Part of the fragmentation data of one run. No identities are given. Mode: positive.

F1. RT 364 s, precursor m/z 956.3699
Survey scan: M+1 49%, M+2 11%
{"mz": [956.384, 751.218, 794.321, 810.300, 699.248, 537.209, 940.383, 226.160, 450.077, 596.198, 700.393, 707.189, 739.210, 795.336, 796.287, 802.279, 950.287, 186.943, 187.145, 219.997, 236.206, 259.208, 267.045, 270.141, 314.905, 339.382, 365.788, 377.445, 392.077, 421.912, 645.507, 669.852, 680.449, 681.670, 689.231, 705.262], "abundance": [100, 13, 11, 11, 10, 5, 5, 3, 3, 3, 3, 3, 3, 3, 3, 3, 3, 1, 1, 1, 1, 1, 1, 1, 1, 1, 1, 1, 1, 1, 1, 1, 1, 1, 1, 1]}

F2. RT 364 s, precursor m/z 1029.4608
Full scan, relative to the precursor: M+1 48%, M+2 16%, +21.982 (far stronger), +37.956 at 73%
{"mz": [515.233, 1029.458, 772.346, 956.371, 258.116, 502.681, 513.655, 516.229, 699.225, 707.160, 794.329, 796.331, 810.288], "abundance": [100, 91, 83, 10, 6, 2, 2, 2, 2, 2, 2, 2, 2]}

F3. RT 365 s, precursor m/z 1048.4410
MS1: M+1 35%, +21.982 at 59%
{"mz": [1048.434, 919.887, 1029.458, 515.242, 772.338, 791.322, 920.369, 791.816, 104.108, 186.022, 470.168, 488.213, 534.203, 539.237, 662.785, 733.022, 795.352, 867.370, 956.384, 199.981, 200.988, 207.913, 311.920, 314.147, 314.818, 322.893, 328.700, 335.651, 335.958, 336.929, 338.329, 349.778, 355.428, 357.779, 361.222, 595.289], "abundance": [100, 67, 40, 39, 32, 29, 16, 11, 4, 4, 4, 4, 4, 4, 4, 4, 4, 4, 4, 2, 2, 2, 2, 2, 2, 2, 2, 2, 2, 2, 2, 2, 2, 2, 2, 2]}

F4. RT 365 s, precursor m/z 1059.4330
{"mz": [1059.425, 802.311, 794.333, 1051.448, 810.304, 801.336, 1048.943, 795.348, 1048.475, 1052.469, 455.286, 458.759, 537.235, 545.219, 553.202, 791.302, 803.338, 811.324, 828.018, 846.578, 875.027, 919.909, 920.403, 480.968, 488.686, 501.664, 504.352, 506.504, 507.463, 511.488, 515.163, 519.250, 522.031, 523.374, 539.354, 544.199], "abundance": [100, 60, 26, 22, 19, 7, 7, 5, 5, 5, 4, 4, 4, 4, 4, 4, 4, 4, 4, 4, 4, 4, 4, 2, 2, 2, 2, 2, 2, 2, 2, 2, 2, 2, 2, 2]}

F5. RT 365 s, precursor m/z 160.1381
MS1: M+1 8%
{"mz": [55.056, 60.084, 83.053, 101.063, 59.051, 43.019, 160.139, 58.066, 44.051, 45.059], "abundance": [100, 60, 34, 32, 30, 8, 6, 6, 4, 3]}

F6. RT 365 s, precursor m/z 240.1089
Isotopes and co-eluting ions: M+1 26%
{"mz": [55.056, 125.003, 101.063, 60.083, 83.053, 86.099, 59.056, 98.988, 113.987, 160.135, 181.030, 45.032, 58.067, 65.018, 71.076, 101.974, 110.980, 115.979, 120.009, 127.924, 131.081, 137.176, 145.057, 150.831, 156.982, 165.040, 166.165, 172.180, 184.167, 189.103, 190.907, 205.922, 224.881, 233.108, 234.041, 238.113], "abundance": [100, 75, 67, 48, 43, 26, 17, 17, 17, 17, 17, 9, 9, 9, 9, 9, 9, 9, 9, 9, 9, 9, 9, 9, 9, 9, 9, 9, 9, 9, 9, 9, 9, 9, 9, 9]}

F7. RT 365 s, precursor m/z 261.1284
{"mz": [105.114, 104.108, 86.100, 127.007, 87.101, 125.000, 107.118, 106.117, 166.065, 60.084, 128.012, 169.074, 186.081, 187.091, 71.077, 126.011, 184.078, 206.035, 72.080, 100.991, 150.002, 167.070, 45.036, 59.069, 61.085, 98.979, 100.050, 129.109, 168.078, 180.016, 185.082, 193.082, 224.051, 243.112, 56.046, 57.034], "abundance": [100, 94, 77, 49, 41, 35, 22, 15, 15, 13, 13, 13, 13, 13, 10, 10, 10, 10, 8, 8, 8, 8, 5, 5, 5, 5, 5, 5, 5, 5, 5, 5, 5, 5, 3, 3]}

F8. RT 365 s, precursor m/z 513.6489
{"mz": [90.042, 104.110, 130.053, 176.045, 280.101, 370.085, 157.064, 163.047, 164.856, 166.029, 180.852, 183.069, 185.947, 189.096, 194.019, 198.052, 226.096, 226.777, 230.951, 233.879, 235.173, 242.083, 242.809, 247.076, 247.945, 248.731, 258.123, 259.113, 260.109, 260.268, 412.897, 414.131, 414.466, 416.810, 417.427, 424.248], "abundance": [100, 100, 100, 100, 100, 100, 50, 50, 50, 50, 50, 50, 50, 50, 50, 50, 50, 50, 50, 50, 50, 50, 50, 50, 50, 50, 50, 50, 50, 50, 50, 50, 50, 50, 50, 50]}

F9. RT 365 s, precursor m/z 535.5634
{"mz": [104.111, 281.064, 258.119, 415.058, 105.117, 147.068, 221.086, 240.104, 259.115, 278.096, 280.101, 296.060, 310.913, 365.927, 451.076, 503.138, 503.563, 178.029, 184.076, 186.175, 194.072, 199.821, 206.069, 208.223, 210.908, 221.887, 223.070, 229.822, 232.172, 290.326, 291.814, 293.278, 294.186, 299.068, 300.280, 302.002], "abundance": [100, 48, 18, 18, 12, 12, 12, 12, 12, 12, 12, 12, 12, 12, 12, 12, 12, 6, 6, 6, 6, 6, 6, 6, 6, 6, 6, 6, 6, 6, 6, 6, 6, 6, 6, 6]}

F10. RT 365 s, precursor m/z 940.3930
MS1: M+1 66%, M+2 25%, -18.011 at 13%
{"mz": [794.317, 940.400, 683.285, 735.257, 802.330, 104.111], "abundance": [100, 30, 5, 5, 3, 2]}

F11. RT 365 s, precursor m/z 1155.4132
{"mz": [1059.424, 794.329, 802.315, 898.336, 940.413, 104.107, 300.974, 464.287, 481.221, 737.946, 795.347, 932.337, 1044.864, 1084.506, 362.856, 363.003, 369.957, 384.084, 385.965, 386.169, 389.734, 390.392, 394.348, 394.917, 395.071, 420.268, 425.262, 426.851, 435.868, 439.487, 439.752, 858.642, 860.397, 864.467, 868.782, 870.162], "abundance": [100, 47, 46, 32, 27, 11, 11, 11, 11, 11, 11, 11, 11, 11, 5, 5, 5, 5, 5, 5, 5, 5, 5, 5, 5, 5, 5, 5, 5, 5, 5, 5, 5, 5, 5, 5]}

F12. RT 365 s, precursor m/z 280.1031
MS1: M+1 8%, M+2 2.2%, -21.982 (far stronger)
{"mz": [221.030, 104.111, 86.102, 71.075, 60.083], "abundance": [100, 78, 27, 3, 2]}

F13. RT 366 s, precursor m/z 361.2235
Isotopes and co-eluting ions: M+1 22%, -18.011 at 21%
{"mz": [104.110, 221.028, 86.100, 343.094, 266.006, 284.014, 166.067, 184.078, 265.106, 227.985, 125.003, 178.030, 60.082, 280.106, 71.073, 135.014], "abundance": [100, 41, 40, 12, 10, 10, 9, 9, 9, 8, 7, 5, 4, 3, 3, 2]}

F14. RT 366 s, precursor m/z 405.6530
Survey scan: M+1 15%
{"mz": [104.110, 86.098, 277.099, 258.114, 343.094, 60.083, 184.082, 203.056, 240.106, 390.998, 105.114, 125.005, 162.952, 166.069, 265.111, 266.001, 266.105, 284.010, 284.123, 296.070, 361.104, 376.043], "abundance": [100, 11, 8, 6, 6, 5, 5, 5, 5, 5, 3, 3, 3, 3, 3, 3, 3, 3, 3, 3, 3, 3]}

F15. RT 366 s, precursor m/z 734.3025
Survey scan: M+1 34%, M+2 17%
{"mz": [537.212, 280.106, 734.297, 104.108, 477.194, 456.099, 221.019, 258.121, 351.127, 361.230, 545.192, 129.028, 131.877, 181.024, 182.104, 202.136, 203.052, 266.093, 277.106, 294.777, 296.077, 303.053, 310.001, 331.339, 332.871, 354.062, 356.693, 367.300, 377.082, 387.706, 399.135, 406.862, 413.131, 432.129, 463.715, 481.393], "abundance": [100, 70, 48, 45, 31, 10, 7, 7, 7, 7, 7, 3, 3, 3, 3, 3, 3, 3, 3, 3, 3, 3, 3, 3, 3, 3, 3, 3, 3, 3, 3, 3, 3, 3, 3, 3]}

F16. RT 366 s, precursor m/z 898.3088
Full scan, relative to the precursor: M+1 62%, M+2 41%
{"mz": [802.326, 898.307, 641.197, 545.202, 537.209, 280.106, 104.108, 384.081, 361.224, 623.176, 801.312], "abundance": [100, 32, 25, 19, 12, 4, 3, 3, 2, 2, 2]}

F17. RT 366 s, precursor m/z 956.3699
{"mz": [956.384, 699.262, 537.215, 810.288, 802.318, 751.214, 707.201, 641.179, 794.317, 898.281, 104.111, 450.071, 466.488, 490.119, 527.294, 545.225, 686.835, 710.400, 809.484, 202.994, 210.174, 276.792, 303.261, 319.038, 334.144, 344.030, 347.018, 349.097, 360.093, 368.035, 582.066, 757.243, 772.444, 785.206, 788.257, 789.966], "abundance": [100, 14, 11, 11, 10, 10, 4, 3, 3, 3, 2, 2, 2, 2, 2, 2, 2, 2, 2, 1, 1, 1, 1, 1, 1, 1, 1, 1, 1, 1, 1, 1, 1, 1, 1, 1]}

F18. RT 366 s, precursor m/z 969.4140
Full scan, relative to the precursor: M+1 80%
{"mz": [794.321, 956.392, 712.311, 104.110, 537.235, 735.249, 157.121, 280.104, 555.194, 699.251, 810.288, 966.450], "abundance": [100, 10, 8, 5, 5, 5, 2, 2, 2, 2, 2, 2]}

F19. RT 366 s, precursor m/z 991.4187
{"mz": [991.416, 794.333, 734.316, 537.215, 969.414, 802.315, 104.111, 280.101, 361.227, 381.090, 529.248, 553.196, 601.394, 657.484, 713.219, 791.832, 795.344, 815.296, 939.496, 973.882], "abundance": [100, 99, 55, 10, 8, 4, 3, 3, 3, 3, 3, 3, 3, 3, 3, 3, 3, 3, 3, 3]}

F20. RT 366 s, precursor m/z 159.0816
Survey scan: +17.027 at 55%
{"mz": [70.067, 43.055, 113.078, 71.051, 41.041, 68.054, 86.064, 98.976], "abundance": [100, 6, 6, 3, 2, 2, 2, 2]}

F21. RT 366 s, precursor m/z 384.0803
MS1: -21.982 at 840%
{"mz": [325.005, 86.096, 104.111, 265.106, 70.064, 71.073, 168.072, 257.315, 258.114, 280.984], "abundance": [100, 19, 10, 6, 4, 3, 3, 3, 3, 3]}

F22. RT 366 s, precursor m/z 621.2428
{"mz": [280.101, 537.221, 104.108, 448.152, 456.092, 325.000, 258.118, 364.096, 221.030, 523.216, 525.217, 86.098, 346.092, 361.227, 363.099, 538.218, 160.050, 207.220, 260.132, 281.108, 310.130, 449.150, 466.147, 545.185, 557.305, 174.120, 178.886, 243.787, 247.153, 247.952, 248.146, 250.003, 259.131, 265.115, 265.829, 270.228], "abundance": [100, 58, 41, 26, 24, 13, 13, 12, 10, 10, 10, 7, 7, 7, 7, 7, 5, 5, 5, 5, 5, 5, 5, 5, 5, 2, 2, 2, 2, 2, 2, 2, 2, 2, 2, 2]}

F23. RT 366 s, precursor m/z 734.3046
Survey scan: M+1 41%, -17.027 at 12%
{"mz": [537.218, 280.101, 734.300, 477.187, 104.108, 361.224, 545.175, 456.098], "abundance": [100, 33, 29, 19, 9, 5, 3, 2]}

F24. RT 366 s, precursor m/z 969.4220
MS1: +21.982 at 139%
{"mz": [794.317, 969.431, 537.205, 734.308, 712.311, 104.104, 280.099, 477.184, 735.317, 117.065, 169.070, 361.224, 382.122, 478.185, 545.192, 691.217, 720.119, 795.335, 930.093], "abundance": [100, 59, 25, 15, 11, 6, 6, 4, 4, 3, 3, 3, 3, 3, 3, 3, 3, 3, 3]}

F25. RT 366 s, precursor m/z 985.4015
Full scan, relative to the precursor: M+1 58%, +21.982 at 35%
{"mz": [985.397, 794.344, 969.422, 728.288, 810.315, 104.111, 280.106, 513.126, 527.900, 537.241, 751.241, 839.257, 969.527, 455.657, 462.136, 464.086, 468.101, 469.653, 471.171, 474.541, 475.975, 476.248, 490.675, 493.004, 496.561, 497.366, 504.405, 509.560, 510.658, 515.564, 544.349, 553.182, 561.410, 564.340, 569.111, 570.849], "abundance": [100, 14, 14, 11, 11, 5, 5, 5, 5, 5, 5, 5, 5, 3, 3, 3, 3, 3, 3, 3, 3, 3, 3, 3, 3, 3, 3, 3, 3, 3, 3, 3, 3, 3, 3, 3]}

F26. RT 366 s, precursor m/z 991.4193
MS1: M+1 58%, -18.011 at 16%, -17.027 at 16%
{"mz": [991.433, 794.328, 734.300, 537.215, 280.106, 104.108, 985.415, 361.221, 802.306, 134.884, 213.804, 255.955, 258.125, 292.679, 298.077, 331.946, 407.451, 475.972, 477.187, 487.989, 496.705, 538.238, 568.615, 698.014, 816.343, 918.966], "abundance": [100, 88, 39, 9, 7, 5, 4, 3, 3, 2, 2, 2, 2, 2, 2, 2, 2, 2, 2, 2, 2, 2, 2, 2, 2, 2]}

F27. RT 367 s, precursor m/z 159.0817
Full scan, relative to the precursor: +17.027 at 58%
{"mz": [70.068, 113.073, 43.057, 68.053], "abundance": [100, 5, 3, 2]}

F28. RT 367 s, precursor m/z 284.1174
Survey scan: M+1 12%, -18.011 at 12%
{"mz": [86.098, 125.003, 166.067, 101.042, 184.078, 266.104, 284.118, 207.028, 104.109, 70.066, 71.073, 60.083, 236.092, 225.041, 98.986, 151.005, 181.011, 210.074], "abundance": [100, 53, 32, 27, 26, 22, 21, 18, 10, 8, 7, 7, 5, 5, 4, 4, 2, 2]}

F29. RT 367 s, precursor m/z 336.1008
{"mz": [184.975, 104.109, 202.981, 86.098, 262.055, 336.102, 71.075, 125.002, 166.065, 244.052, 60.082, 182.087, 318.095, 101.048, 140.943, 184.079, 194.800, 207.028, 218.010, 266.116, 284.123, 57.921, 59.071, 78.979, 97.077, 116.073, 116.907, 129.143, 135.007, 158.960, 166.961, 170.959, 173.088, 183.063, 197.849, 221.937], "abundance": [100, 90, 63, 42, 32, 15, 13, 11, 11, 11, 8, 8, 8, 5, 5, 5, 5, 5, 5, 5, 5, 3, 3, 3, 3, 3, 3, 3, 3, 3, 3, 3, 3, 3, 3, 3]}

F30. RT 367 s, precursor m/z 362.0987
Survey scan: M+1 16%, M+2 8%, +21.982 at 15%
{"mz": [86.099, 344.087, 285.005, 362.098, 266.104, 266.997, 166.070, 184.079, 125.002, 104.108, 179.025, 228.983, 60.081, 71.074, 207.030, 135.017, 122.996, 149.014, 221.028, 184.971], "abundance": [100, 50, 37, 34, 32, 28, 26, 21, 19, 16, 13, 13, 10, 8, 5, 4, 3, 3, 3, 3]}

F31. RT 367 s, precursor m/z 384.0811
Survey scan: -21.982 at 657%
{"mz": [325.005, 86.098, 362.103, 266.104, 344.076, 285.005, 104.108, 384.078, 166.063, 184.085, 228.981, 265.115, 267.006, 71.076, 125.007, 138.063, 146.986, 179.020, 214.228, 258.121, 280.988, 324.008], "abundance": [100, 24, 12, 9, 9, 9, 6, 6, 5, 5, 5, 5, 4, 3, 3, 3, 3, 3, 3, 3, 3, 3]}

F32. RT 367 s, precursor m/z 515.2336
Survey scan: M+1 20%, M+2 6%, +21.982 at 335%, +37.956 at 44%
{"mz": [258.121, 104.109], "abundance": [100, 24]}

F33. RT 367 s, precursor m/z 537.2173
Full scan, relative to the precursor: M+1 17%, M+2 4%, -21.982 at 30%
{"mz": [280.103, 104.109, 221.026, 537.218], "abundance": [100, 10, 7, 3]}

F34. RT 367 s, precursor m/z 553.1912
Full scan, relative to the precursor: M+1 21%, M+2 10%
{"mz": [296.077, 280.106, 104.108, 236.997, 221.026, 537.215], "abundance": [100, 34, 16, 8, 4, 2]}

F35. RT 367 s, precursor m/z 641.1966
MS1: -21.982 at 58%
{"mz": [296.079, 384.078, 545.208, 280.101, 104.114, 486.125, 641.200, 237.002, 325.010, 383.084, 605.173, 86.099, 221.023, 258.123, 427.046, 544.192, 553.304, 623.186], "abundance": [100, 88, 35, 21, 11, 10, 9, 9, 7, 5, 5, 4, 4, 4, 4, 4, 4, 4]}

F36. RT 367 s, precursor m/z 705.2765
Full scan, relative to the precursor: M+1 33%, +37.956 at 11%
{"mz": [448.161, 280.101, 537.208, 705.276, 456.095, 104.109, 545.195, 361.224, 384.086, 221.034, 559.194, 646.213], "abundance": [100, 72, 65, 58, 16, 15, 11, 8, 5, 3, 3, 3]}

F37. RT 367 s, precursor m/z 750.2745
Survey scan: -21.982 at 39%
{"mz": [537.218, 296.077, 553.178, 280.106, 705.265, 448.179, 493.166, 104.109, 361.221, 456.074, 545.198, 559.184, 561.157, 587.135, 647.157, 134.039, 151.062, 156.085, 175.104, 177.217, 178.090, 200.136, 204.179, 237.002, 238.267, 255.218, 258.118, 261.253, 270.966, 272.964, 353.771, 399.491, 403.148, 412.308, 503.109, 527.729], "abundance": [100, 98, 71, 50, 40, 27, 21, 16, 11, 11, 11, 11, 11, 11, 11, 5, 5, 5, 5, 5, 5, 5, 5, 5, 5, 5, 5, 5, 5, 5, 5, 5, 5, 5, 5, 5]}

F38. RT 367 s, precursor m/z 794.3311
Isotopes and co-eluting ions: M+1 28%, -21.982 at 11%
{"mz": [794.332, 537.218, 280.101, 361.224, 104.111], "abundance": [100, 75, 9, 4, 4]}

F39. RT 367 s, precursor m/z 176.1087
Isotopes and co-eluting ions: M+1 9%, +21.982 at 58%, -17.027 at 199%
{"mz": [70.068, 113.075], "abundance": [100, 11]}

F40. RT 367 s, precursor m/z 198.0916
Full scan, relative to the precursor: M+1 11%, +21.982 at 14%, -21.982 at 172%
{"mz": [70.068, 113.073, 98.978, 114.057, 153.067], "abundance": [100, 28, 10, 3, 3]}

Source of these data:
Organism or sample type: Homo sapiens
Acquired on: ABI Sciex 6600 TripleTOF
Sample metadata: strain: MCF-7; genotype: wild type; material: breast cancer cells; chromatography: Reversed phase; ACQUITY UPLC BEH Amide (100 x 2.1mm,1.7um)
Title: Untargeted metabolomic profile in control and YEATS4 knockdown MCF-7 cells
